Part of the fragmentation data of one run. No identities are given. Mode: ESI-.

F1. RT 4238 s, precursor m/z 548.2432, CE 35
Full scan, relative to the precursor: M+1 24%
531.3743	100
529.3774	98
502.9310	85
422.0777	70
505.4831	57
468.4939	48

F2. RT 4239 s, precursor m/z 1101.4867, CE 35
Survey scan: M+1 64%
1083.1780	100
931.3129	61
1071.2051	52
937.3971	29
905.6935	28
409.2308	25
887.0214	23
963.1842	20
875.4093	19
859.3016	18
549.3735	18
353.0691	18
925.3269	16
653.2271	11
959.4050	11
1041.0979	11
1018.6111	10
681.5374	7
503.2816	7
881.2561	5

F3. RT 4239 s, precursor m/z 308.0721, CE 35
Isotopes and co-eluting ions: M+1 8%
272.1149	100
254.0830	82
290.0537	65
178.9980	15
142.9920	10
161.9813	9
128.0534	8
210.1595	4

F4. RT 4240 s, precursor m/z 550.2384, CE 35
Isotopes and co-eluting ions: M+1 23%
516.3997	100
310.1676	19
308.0766	16
534.2523	16
290.1755	16
309.1921	13
508.4419	9
498.3198	8
472.5098	8
386.3366	8
254.1368	7
255.2207	6
276.2686	6
459.2460	6
256.1230	5

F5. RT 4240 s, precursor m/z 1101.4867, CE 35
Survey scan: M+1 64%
1024.3796	100
1054.1343	51
550.2701	50
1084.4742	49
979.8590	49
960.3354	48
906.4062	43
836.7404	36
894.7489	29
1017.1504	24
974.1340	22
728.2053	21
361.2061	21
864.4708	20
502.5909	20
1066.3805	20
781.7898	18
964.1577	15
811.3635	10
876.8701	10

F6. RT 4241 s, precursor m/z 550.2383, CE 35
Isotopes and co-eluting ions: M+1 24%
516.3984	100
308.0654	13
255.2115	8
310.2591	8
309.2100	7
291.0375	6
289.9874	6
498.2836	6
520.3417	6
456.3723	4

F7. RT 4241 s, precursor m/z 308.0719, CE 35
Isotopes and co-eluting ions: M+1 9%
272.1030	100
254.0801	88
290.1501	60
179.1147	19
143.0377	11
161.9991	10
128.0314	7
210.1258	5

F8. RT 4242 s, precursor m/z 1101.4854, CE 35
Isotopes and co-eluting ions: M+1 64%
1083.4248	100
1071.3361	69
887.1849	43
947.4927	30
923.5369	22
905.6699	20
379.0580	18
707.3494	17
959.4139	13
501.4283	12
727.3260	11
710.3351	9
519.5765	9
841.3947	8
707.9932	8
729.0784	6
963.4731	6
1065.5160	6
781.3812	4

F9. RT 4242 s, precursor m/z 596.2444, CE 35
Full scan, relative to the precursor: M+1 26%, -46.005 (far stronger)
552.3987	100
516.4398	14
520.3082	11
551.7764	10

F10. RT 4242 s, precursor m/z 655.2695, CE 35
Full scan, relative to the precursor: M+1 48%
413.0844	100
395.2128	45
359.1449	20
251.0877	16
269.0241	11
305.1365	10
323.2782	9
611.3951	9
290.1054	7
565.4030	7
353.2158	5
593.0397	5
583.6027	5
199.9243	5
581.7226	4
523.4892	4
585.8860	4
485.4722	4
292.9259	4

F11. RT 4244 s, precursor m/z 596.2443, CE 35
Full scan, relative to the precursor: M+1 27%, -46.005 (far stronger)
552.3123	100
516.3564	15
520.3295	7

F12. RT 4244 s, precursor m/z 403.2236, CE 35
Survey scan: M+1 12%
359.3517	100
276.2917	6

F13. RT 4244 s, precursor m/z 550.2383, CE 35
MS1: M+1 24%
516.3806	100
309.2357	9
472.3439	8
498.4431	7
456.2727	6
310.0420	5
534.3372	5
292.1823	5
308.1623	4

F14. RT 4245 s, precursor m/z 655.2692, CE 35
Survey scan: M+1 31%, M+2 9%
413.2020	100
251.1391	28
359.2458	25
395.2477	19
269.2149	12
295.2072	9
323.1277	9
200.0469	8
619.1632	7
637.3331	6
565.2512	6
595.4171	6
611.3687	6
503.3353	5
298.7975	4
305.0818	4
493.4928	4

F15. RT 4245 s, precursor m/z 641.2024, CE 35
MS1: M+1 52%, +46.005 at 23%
503.2684	100
313.1294	6

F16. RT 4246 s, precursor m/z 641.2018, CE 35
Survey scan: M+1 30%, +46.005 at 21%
503.2168	100
313.2502	6
505.1079	5

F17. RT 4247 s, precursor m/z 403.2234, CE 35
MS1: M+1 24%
359.2964	100
276.2524	6

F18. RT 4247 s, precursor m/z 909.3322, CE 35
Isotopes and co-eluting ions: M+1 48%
713.4096	100
861.4063	11
767.3229	9
891.3005	5

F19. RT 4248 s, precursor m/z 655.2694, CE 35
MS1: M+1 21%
413.1483	100
395.3111	47
359.0546	25
565.1694	18
251.0775	16
611.4776	14
269.1859	14
566.5158	13
619.1486	13
321.1518	13
637.6216	13
199.8992	11
529.1340	9
547.5225	9
394.2214	8
575.1756	8
609.1006	8
559.5962	7
593.3130	6
473.1130	5
377.3178	5
396.0750	5

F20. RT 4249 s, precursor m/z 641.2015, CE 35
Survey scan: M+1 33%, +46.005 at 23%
503.2159	100
313.1497	7

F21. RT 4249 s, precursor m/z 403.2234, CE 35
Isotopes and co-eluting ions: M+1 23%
359.3490	100
276.2148	6

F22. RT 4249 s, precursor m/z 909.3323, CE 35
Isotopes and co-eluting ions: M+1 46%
713.3449	100
767.3669	10
861.3227	8

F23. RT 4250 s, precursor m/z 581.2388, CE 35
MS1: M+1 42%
537.3412	100
493.4300	42
358.4323	5

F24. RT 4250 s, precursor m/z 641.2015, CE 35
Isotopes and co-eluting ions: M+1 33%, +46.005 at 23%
504.2642	100
503.2827	38
314.1660	6
313.1296	5

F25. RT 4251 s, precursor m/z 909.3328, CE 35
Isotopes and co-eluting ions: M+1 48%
713.3342	100
767.4476	10
861.3614	9
891.1432	5

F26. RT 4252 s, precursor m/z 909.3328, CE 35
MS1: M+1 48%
713.3669	100
714.3533	61
767.3871	7
862.4224	6
861.3647	6
768.4211	5
891.2415	5
892.1597	4

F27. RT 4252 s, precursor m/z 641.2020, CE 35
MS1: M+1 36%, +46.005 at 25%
504.3123	100
503.1821	29
313.1716	6
522.2408	5

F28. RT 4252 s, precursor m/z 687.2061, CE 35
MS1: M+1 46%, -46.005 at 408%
668.7103	100
643.4712	65
461.1708	32
640.7749	32
641.5703	31
659.2164	30
587.5993	29
525.6731	27
588.8112	23
311.2869	22
622.4741	21
655.5395	21
279.1370	21
579.4315	19
574.3817	18
268.2682	17
571.2627	13
591.1325	12
449.5057	12
669.5724	10
567.8761	9
313.9395	9

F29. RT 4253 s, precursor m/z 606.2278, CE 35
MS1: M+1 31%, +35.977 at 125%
562.2898	100
526.3553	38
588.3505	35
508.2887	14
400.2795	8
451.2302	7
544.3515	7
587.6301	7
564.2644	6
570.1601	6
439.4279	5
407.3417	5

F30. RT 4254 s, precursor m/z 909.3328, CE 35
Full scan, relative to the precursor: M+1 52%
713.3304	100
714.3262	58
767.3571	9
861.3538	7
862.4441	7
891.1239	5
768.3616	4

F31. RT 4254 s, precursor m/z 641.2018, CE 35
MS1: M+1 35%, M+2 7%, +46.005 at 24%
504.2884	100
503.3350	42
522.2148	8
506.1959	4

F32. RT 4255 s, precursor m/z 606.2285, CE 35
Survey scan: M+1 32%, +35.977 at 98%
562.2538	100
588.4084	46
526.3867	34
400.3112	12
508.2541	12
482.3416	7
544.3666	5
451.4085	5
570.2602	5
564.3840	4
464.3075	4

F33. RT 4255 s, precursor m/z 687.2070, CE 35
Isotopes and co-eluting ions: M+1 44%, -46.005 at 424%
669.1070	100
677.3886	96
641.4374	86
664.9534	70
643.3062	43
434.3403	42
425.7922	37
628.0623	36
357.3316	34
658.4595	31
555.4060	31
626.8400	31
625.3839	29
521.4847	29
583.1003	26
671.3062	24
607.4138	21
646.3167	21
429.0632	18
311.7026	18
655.5120	18
615.3502	15

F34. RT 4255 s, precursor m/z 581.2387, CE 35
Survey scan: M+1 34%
537.2690	100
493.3548	41

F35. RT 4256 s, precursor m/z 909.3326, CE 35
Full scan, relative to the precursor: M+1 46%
713.3134	100
714.3476	54
767.3859	8
861.3997	6
862.4523	5

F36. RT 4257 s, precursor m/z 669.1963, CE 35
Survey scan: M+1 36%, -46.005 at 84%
622.6289	100
545.2977	86
623.3007	84
621.3293	74
650.6242	73
651.4349	65
496.1479	57
311.2764	50
530.3893	48
529.5524	38
625.5179	34
649.2724	33
563.4868	29
396.4435	29
493.1415	29
426.2755	28
598.4816	27
606.6679	25
615.6228	23
447.1581	23
579.5710	22
601.4609	21

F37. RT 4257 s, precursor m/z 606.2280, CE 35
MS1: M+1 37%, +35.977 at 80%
562.3078	100
588.3571	58
526.3630	35
400.2904	12
508.2879	11
451.3494	10
544.2655	8
482.4278	8
564.2643	7
407.3322	5
570.2935	4

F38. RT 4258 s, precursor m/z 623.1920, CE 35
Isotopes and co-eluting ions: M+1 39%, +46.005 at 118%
365.0986	100
503.2325	94
339.1274	16
459.2257	11
383.1453	10

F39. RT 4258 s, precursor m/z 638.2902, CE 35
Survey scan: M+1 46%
396.1805	100
378.1897	69
342.2550	34
620.2784	16
324.2614	10
594.2896	9
542.4424	7
298.1459	6
216.1464	6
380.2629	6
602.2699	5
623.2681	5
360.3109	5
584.2363	5
436.3495	5

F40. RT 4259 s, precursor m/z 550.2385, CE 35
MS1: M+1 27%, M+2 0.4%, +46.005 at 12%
496.2839	100
308.1945	52
514.4160	46
532.2559	30
290.1505	28
370.3466	23
254.1875	22
452.3599	13
506.2651	9
470.4258	7

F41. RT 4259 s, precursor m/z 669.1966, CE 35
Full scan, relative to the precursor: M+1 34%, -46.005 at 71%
623.4199	100
507.7264	36
530.6804	34
651.4068	33
625.1830	27
646.5576	25
502.3504	25
627.6520	20
632.9398	18
445.3207	18
412.4210	14
327.2529	14
516.9598	11
655.3532	11
295.0544	11
539.6960	10
609.2800	10
637.7006	9
395.4863	9
501.2596	9
633.7103	8
573.4124	8

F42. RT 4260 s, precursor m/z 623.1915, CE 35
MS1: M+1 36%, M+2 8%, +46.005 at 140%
503.2184	100
365.1345	94
339.1252	14
383.1218	12
459.2369	9

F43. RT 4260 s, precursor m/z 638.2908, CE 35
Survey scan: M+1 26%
396.2712	100
378.1984	88
342.3123	51
324.1883	20
216.2216	13
542.3826	11
430.2728	11
620.4626	9
360.2213	6
472.1052	6
602.5711	5
334.2440	4
594.2792	4
344.2670	4

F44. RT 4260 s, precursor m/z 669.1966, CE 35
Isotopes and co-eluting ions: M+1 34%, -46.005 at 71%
624.3824	100
652.2256	82
647.8221	43
607.5453	38
439.4512	34
634.6461	33
310.2104	32
571.9857	30
517.0429	30
549.0231	29
312.1344	28
440.5170	22
626.3561	21
643.4190	20
646.9871	20
594.1758	19
532.2754	17
633.4341	16
295.1965	15
457.5214	14
294.1036	13
556.3174	13

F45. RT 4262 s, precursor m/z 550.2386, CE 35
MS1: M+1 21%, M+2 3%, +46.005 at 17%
496.3068	100
514.2457	79
308.1912	67
532.2437	43
290.0641	42
370.3209	37
254.0830	36
452.4602	24
427.3769	18
506.2956	16
454.3037	9
342.1389	8
272.1756	6
421.2913	6
470.4252	6
179.0787	4

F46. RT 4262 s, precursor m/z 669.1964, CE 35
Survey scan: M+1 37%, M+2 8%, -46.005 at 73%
623.2764	100
651.2465	40
625.3329	33
624.3747	22
633.6681	17
538.5963	13
604.9655	13
622.5767	11
571.5248	11
575.2321	9
477.2645	8
426.6820	7
587.3008	7
640.9646	6
531.1482	6
601.3865	6
660.3887	5
653.9234	5
495.4459	5
593.4124	5
353.1089	5
493.3027	5

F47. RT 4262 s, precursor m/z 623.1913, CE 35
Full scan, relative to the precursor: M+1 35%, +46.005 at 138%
503.1325	100
365.1256	99
339.2083	16
383.0803	10
459.3419	7

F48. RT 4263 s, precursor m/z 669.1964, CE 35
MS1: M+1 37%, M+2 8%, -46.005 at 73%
624.2490	100
322.1782	65
328.1612	61
540.4029	55
625.6020	48
626.6028	43
499.1770	40
408.2627	39
654.8796	39
225.2483	38
311.0094	38
504.2422	34
368.1475	34
524.1727	33
652.3619	31
552.5856	27
651.6425	27
436.1040	25
609.1957	23
480.3854	22
290.1075	18
317.1004	17

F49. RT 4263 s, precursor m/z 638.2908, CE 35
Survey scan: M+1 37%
396.1301	100
378.2320	80
342.2891	34
324.3120	11
620.3470	10
430.1357	10
594.3806	8
216.2110	8
360.2672	7
602.3212	6
380.3123	4

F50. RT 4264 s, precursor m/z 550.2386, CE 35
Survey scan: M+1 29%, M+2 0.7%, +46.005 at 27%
496.3104	100
514.2687	88
308.1631	60
532.2611	37
290.0848	35
370.3451	35
254.0716	30
452.2759	17
454.3338	13
506.3231	12
427.2992	10
179.0676	8
470.3355	8
342.1539	6
409.4117	6
439.1548	5
516.2830	5
388.1573	5

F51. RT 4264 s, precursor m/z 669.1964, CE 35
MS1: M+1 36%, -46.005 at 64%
556.9124	100
624.2392	100
652.4450	84
586.3466	74
532.2669	65
634.1262	60
550.4329	52
607.5954	43
629.2899	41
413.3276	38
428.6543	36
651.2014	35
549.3532	31
651.8187	27
460.1390	26
579.2949	25
578.3673	22
307.9969	22
635.0900	18
574.7595	16
435.3556	16
454.3239	16

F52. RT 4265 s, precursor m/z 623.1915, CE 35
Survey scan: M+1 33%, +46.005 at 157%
503.1402	100
365.1298	85
504.2313	24
366.2054	19
339.1581	13
383.0586	10
459.2334	7

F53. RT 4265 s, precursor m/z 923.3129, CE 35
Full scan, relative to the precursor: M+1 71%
905.3738	100
875.3074	47
747.2698	42
727.3024	34
781.4677	14
729.2108	11
567.3580	8
887.1552	7
551.3093	5
699.2808	5
519.1586	5
549.2457	4
780.8224	4
625.1971	4
907.1581	4

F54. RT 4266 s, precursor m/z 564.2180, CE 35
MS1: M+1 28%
546.2493	100
528.3300	36
510.3524	31
269.0811	15
270.1866	13
432.3021	8
466.2366	6
520.4233	5
484.3260	5

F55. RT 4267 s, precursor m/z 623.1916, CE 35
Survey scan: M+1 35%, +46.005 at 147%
503.1841	100
365.1787	82
504.1395	26
366.1619	22
339.1600	12
383.1025	11
459.2655	6

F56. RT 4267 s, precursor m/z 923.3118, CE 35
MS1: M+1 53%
905.3096	100
875.3687	50
727.3439	37
747.2504	31
781.3179	19
729.2778	16
567.3076	15
887.2061	6
699.2481	5
551.3040	5

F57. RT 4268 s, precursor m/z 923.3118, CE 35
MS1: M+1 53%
905.3010	100
906.3823	99
728.2695	64
747.2101	55
876.3719	50
727.2800	48
875.3043	46
748.3729	38
567.3414	22
782.4050	20
781.2261	16
730.3655	15
729.2690	12
888.3458	10
568.2318	9
519.2274	9
726.6541	9
549.3295	7
551.2837	5
741.1237	5
732.8901	5
711.2244	4

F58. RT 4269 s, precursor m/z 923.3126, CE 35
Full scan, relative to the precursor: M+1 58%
905.2929	100
875.2831	49
727.4449	42
747.2396	38
781.2814	23
729.2714	16
567.2198	12
887.3104	9
726.7067	8
519.3153	6
699.3492	5
371.0664	4

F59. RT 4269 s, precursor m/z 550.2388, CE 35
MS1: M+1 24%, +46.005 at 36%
308.1030	100
309.2503	89
290.1442	76
533.3287	65
515.3760	62
497.2103	54
471.3533	42
254.3118	40
507.3215	37
453.4541	31
455.2369	31
496.4594	22
255.2608	22
291.1711	22
386.4239	22
343.2354	19
439.8974	18
245.9931	14
272.1104	13
342.0977	10
422.2455	9
490.3524	9

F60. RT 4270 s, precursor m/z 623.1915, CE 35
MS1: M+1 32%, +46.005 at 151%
503.1531	100
365.1647	87
504.1503	27
366.1747	19
339.1425	11
383.0840	10
459.1932	8

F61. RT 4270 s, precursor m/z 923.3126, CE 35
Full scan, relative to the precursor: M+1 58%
905.3150	100
906.3710	57
727.2921	48
747.2742	46
875.3195	41
876.4006	29
728.2952	26
748.3108	24
781.2902	21
567.2150	19
782.2600	15
729.3185	11
887.2789	8
730.3908	7
549.4472	5
726.3876	5
501.2527	5
715.3266	5

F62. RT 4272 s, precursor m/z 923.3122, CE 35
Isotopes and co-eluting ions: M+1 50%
906.3079	100
905.2960	84
727.2171	57
876.3671	44
728.2443	43
875.2636	36
747.2411	35
748.2191	32
781.2729	24
730.4440	15
782.3058	10
567.2216	10
729.2670	9
552.3709	8
519.3359	7
711.5057	7
568.3928	6
888.3639	6
549.2812	5
550.1748	4

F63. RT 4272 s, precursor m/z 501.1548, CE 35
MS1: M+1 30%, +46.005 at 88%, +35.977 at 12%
381.1369	100
261.0803	65
217.0333	11

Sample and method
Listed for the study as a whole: Petroselinum crispum, blank sample
MS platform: LTQ-FT (Thermo Fisher Scientific)
Run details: treatment: cultivation shelf grown, 34S labeled; cultivar: Paramount; tissue: root; organism: Petroselinum crispum
Data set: LC-MS analysis of parsley
